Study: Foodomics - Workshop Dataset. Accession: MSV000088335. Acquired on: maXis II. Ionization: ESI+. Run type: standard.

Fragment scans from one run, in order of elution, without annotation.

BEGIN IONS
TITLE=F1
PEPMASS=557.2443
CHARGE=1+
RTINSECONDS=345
89.060 79
90.977 684
133.086 35
135.117 34
158.964 56
357.279 40
421.241 42
421.270 999
422.273 289
489.257 259
490.261 53
557.244 91
END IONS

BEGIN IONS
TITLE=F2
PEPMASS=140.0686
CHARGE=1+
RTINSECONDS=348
55.946 42
56.943 53
72.938 74
74.097 551
75.100 19
90.948 37
96.972 25
98.962 19
99.935 25
111.969 26
112.967 60
113.964 326
114.089 34
116.972 66
117.946 37
131.975 23
135.957 18
140.069 999
END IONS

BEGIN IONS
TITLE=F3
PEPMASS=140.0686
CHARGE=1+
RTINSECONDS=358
55.946 26
56.943 43
69.045 21
72.937 74
74.097 562
75.100 21
90.948 53
96.972 22
98.072 23
98.962 18
99.935 19
111.969 19
112.967 69
113.964 284
114.089 26
116.972 53
117.946 39
122.072 24
131.975 33
140.069 999
END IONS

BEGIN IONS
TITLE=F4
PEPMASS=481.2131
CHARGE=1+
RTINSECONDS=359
165.091 353
166.095 67
345.238 999
346.242 221
END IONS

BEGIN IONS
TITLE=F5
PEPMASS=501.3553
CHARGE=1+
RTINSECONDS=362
58.052 17
68.946 16
81.070 36
83.888 18
91.888 44
95.086 34
101.954 21
107.957 22
260.206 24
277.217 26
435.249 27
501.356 999
END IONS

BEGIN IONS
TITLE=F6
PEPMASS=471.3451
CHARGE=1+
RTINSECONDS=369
64.978 690
90.977 38
173.058 24
200.953 464
321.277 113
322.281 33
471.345 999
END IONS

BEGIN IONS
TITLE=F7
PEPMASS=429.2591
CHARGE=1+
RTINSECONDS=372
90.977 454
149.096 134
158.964 174
226.952 173
361.272 999
362.275 253
END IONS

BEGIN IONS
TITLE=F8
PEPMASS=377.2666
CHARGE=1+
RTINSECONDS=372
57.070 34
67.055 83
71.086 106
79.054 63
81.034 58
81.070 102
83.975 38
85.065 51
90.977 66
91.887 55
93.070 70
95.086 74
107.086 39
112.107 34
113.060 47
122.128 32
129.019 58
133.102 48
135.118 45
145.102 49
224.747 38
231.115 38
317.248 75
318.251 36
352.993 39
367.336 42
377.267 999
END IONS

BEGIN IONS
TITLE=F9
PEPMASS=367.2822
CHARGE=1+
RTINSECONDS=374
73.033 31
81.070 31
95.086 27
123.042 44
133.925 30
254.899 31
315.307 31
321.922 32
327.162 29
367.282 999
END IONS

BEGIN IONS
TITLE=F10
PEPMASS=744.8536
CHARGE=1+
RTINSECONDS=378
64.978 646
66.007 42
89.867 44
122.121 45
127.028 59
200.953 999
211.033 51
226.951 58
273.126 52
301.910 53
318.024 63
336.927 395
418.434 54
455.009 56
458.259 55
626.116 58
713.997 64
END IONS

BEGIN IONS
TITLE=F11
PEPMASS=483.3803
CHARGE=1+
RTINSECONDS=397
69.011 28
73.995 31
81.036 36
89.060 39
91.887 50
135.976 36
140.069 79
309.138 39
331.262 89
349.212 126
399.325 58
483.381 999
END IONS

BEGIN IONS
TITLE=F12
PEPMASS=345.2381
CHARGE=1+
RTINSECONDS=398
62.982 480
81.070 25
95.086 18
345.238 999
END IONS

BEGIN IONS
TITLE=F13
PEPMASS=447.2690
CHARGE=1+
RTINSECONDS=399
90.977 206
178.028 51
296.049 53
379.283 999
379.303 36
380.286 335
END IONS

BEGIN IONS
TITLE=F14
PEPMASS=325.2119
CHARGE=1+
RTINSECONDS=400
50.932 23
57.070 57
60.039 22
63.930 20
67.055 32
69.070 43
71.086 25
74.899 23
76.086 28
81.070 50
83.086 50
85.101 24
91.888 61
93.070 28
95.086 53
109.101 29
121.101 31
156.886 22
169.086 26
186.223 28
187.992 23
241.733 30
289.184 29
325.212 999
END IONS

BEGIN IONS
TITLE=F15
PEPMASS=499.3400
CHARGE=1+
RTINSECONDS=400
64.903 67
70.078 60
85.934 66
90.977 999
91.888 130
158.964 597
163.860 67
226.952 953
227.956 88
235.175 73
327.688 68
499.340 583
END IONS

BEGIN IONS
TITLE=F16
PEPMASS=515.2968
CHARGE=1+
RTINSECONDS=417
90.977 112
267.907 58
284.690 61
379.280 73
387.288 104
447.309 999
448.313 380
492.001 72
498.206 56
END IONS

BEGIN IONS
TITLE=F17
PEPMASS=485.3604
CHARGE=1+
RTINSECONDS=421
53.929 58
75.907 69
91.887 102
91.889 67
133.102 69
154.921 63
157.809 61
203.069 115
207.027 71
278.782 72
300.700 69
354.057 79
384.726 84
485.360 999
END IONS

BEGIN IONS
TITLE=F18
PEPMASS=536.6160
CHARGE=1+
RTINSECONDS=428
50.041 46
74.955 50
90.977 51
107.053 59
113.859 60
155.102 54
219.982 54
226.952 105
281.295 166
282.280 505
299.307 75
346.154 70
357.278 65
486.427 63
536.614 999
END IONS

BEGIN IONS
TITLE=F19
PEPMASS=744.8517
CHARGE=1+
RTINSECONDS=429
64.978 797
89.060 39
90.977 44
109.080 34
139.064 31
200.953 999
268.809 34
336.928 302
347.135 32
404.917 44
434.919 36
615.191 35
725.132 35
END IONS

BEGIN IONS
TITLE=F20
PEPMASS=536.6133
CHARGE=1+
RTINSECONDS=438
91.886 59
91.889 130
197.238 56
237.068 53
280.770 62
281.295 147
282.280 347
284.331 89
299.306 68
324.762 64
349.943 63
437.516 71
536.615 999
END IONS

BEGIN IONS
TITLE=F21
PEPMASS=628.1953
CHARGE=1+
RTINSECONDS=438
61.011 37
73.047 872
74.047 37
91.058 799
91.888 48
92.057 56
114.074 36
149.045 164
167.056 123
223.064 659
224.065 78
225.043 309
226.043 46
227.023 33
268.979 86
281.052 165
283.031 32
285.010 606
286.010 119
287.007 38
297.083 56
299.063 411
300.062 112
303.021 38
355.071 999
356.071 300
357.067 146
359.029 183
360.030 81
371.102 281
372.103 75
373.081 33
373.101 37
429.088 44
430.090 43
END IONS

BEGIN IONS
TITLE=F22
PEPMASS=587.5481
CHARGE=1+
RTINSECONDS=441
81.070 36
85.076 50
94.018 40
112.087 49
128.942 39
140.963 39
143.191 38
165.134 37
175.935 45
222.845 40
262.797 42
277.722 39
299.140 952
300.143 351
301.156 999
302.160 229
587.548 239
END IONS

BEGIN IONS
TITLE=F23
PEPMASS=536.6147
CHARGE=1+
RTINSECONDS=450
62.918 47
71.086 69
79.003 56
124.019 58
153.105 61
158.964 85
162.046 58
226.951 65
281.295 145
282.279 601
284.332 140
299.307 74
311.880 57
360.874 62
368.851 61
498.531 61
500.455 60
536.615 999
END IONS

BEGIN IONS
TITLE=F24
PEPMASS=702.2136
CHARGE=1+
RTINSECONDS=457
59.050 39
61.011 74
65.907 46
73.047 999
75.026 58
81.066 44
90.977 483
91.058 832
91.888 98
92.057 53
102.137 46
149.045 178
158.964 451
167.056 311
223.064 548
224.063 72
225.043 338
226.043 81
226.952 859
265.969 58
268.979 135
281.052 144
285.010 511
286.009 167
299.063 580
300.064 84
308.879 56
355.071 919
356.070 260
359.029 365
360.029 130
362.927 137
371.101 283
372.102 93
429.089 155
END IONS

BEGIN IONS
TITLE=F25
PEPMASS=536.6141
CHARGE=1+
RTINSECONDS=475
57.070 88
62.934 49
78.982 54
100.899 65
104.993 254
120.069 49
137.055 54
143.135 49
158.964 76
191.971 56
202.251 58
222.778 60
258.015 55
270.804 58
281.296 181
282.280 690
282.294 90
284.332 145
299.306 104
312.155 61
354.427 70
378.350 59
469.328 170
536.615 999
END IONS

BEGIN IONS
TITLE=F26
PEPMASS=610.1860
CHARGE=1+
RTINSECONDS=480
64.978 61
73.047 806
74.047 55
75.026 32
77.006 31
91.057 715
92.057 41
149.045 312
167.056 198
200.953 35
221.085 386
222.085 50
225.043 57
239.095 429
240.095 48
268.979 127
281.052 150
282.280 37
283.031 42
285.010 668
286.010 92
287.008 48
299.062 428
300.062 73
301.058 51
310.311 52
344.978 42
355.048 36
355.070 999
356.071 327
357.068 84
373.080 46
400.987 42
415.037 50
416.040 31
418.996 50
END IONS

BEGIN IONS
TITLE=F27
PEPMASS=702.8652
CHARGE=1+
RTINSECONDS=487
54.999 32
90.977 608
126.162 35
158.964 496
200.985 36
226.952 999
294.941 39
362.927 121
366.746 45
394.711 33
406.985 48
473.719 50
498.413 43
502.192 49
510.802 37
537.139 41
END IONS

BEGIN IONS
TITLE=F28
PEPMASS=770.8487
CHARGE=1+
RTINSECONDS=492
90.977 425
158.964 564
164.950 31
226.952 999
227.956 56
229.002 33
294.939 37
351.298 31
362.927 143
430.914 38
477.235 33
664.951 35
END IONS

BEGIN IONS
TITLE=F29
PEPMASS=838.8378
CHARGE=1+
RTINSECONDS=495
90.977 455
158.964 592
226.952 999
227.956 37
362.927 113
430.915 64
END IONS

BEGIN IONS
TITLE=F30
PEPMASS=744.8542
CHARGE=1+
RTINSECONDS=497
64.978 574
90.977 104
158.964 68
200.953 999
226.952 93
336.928 243
404.915 56
END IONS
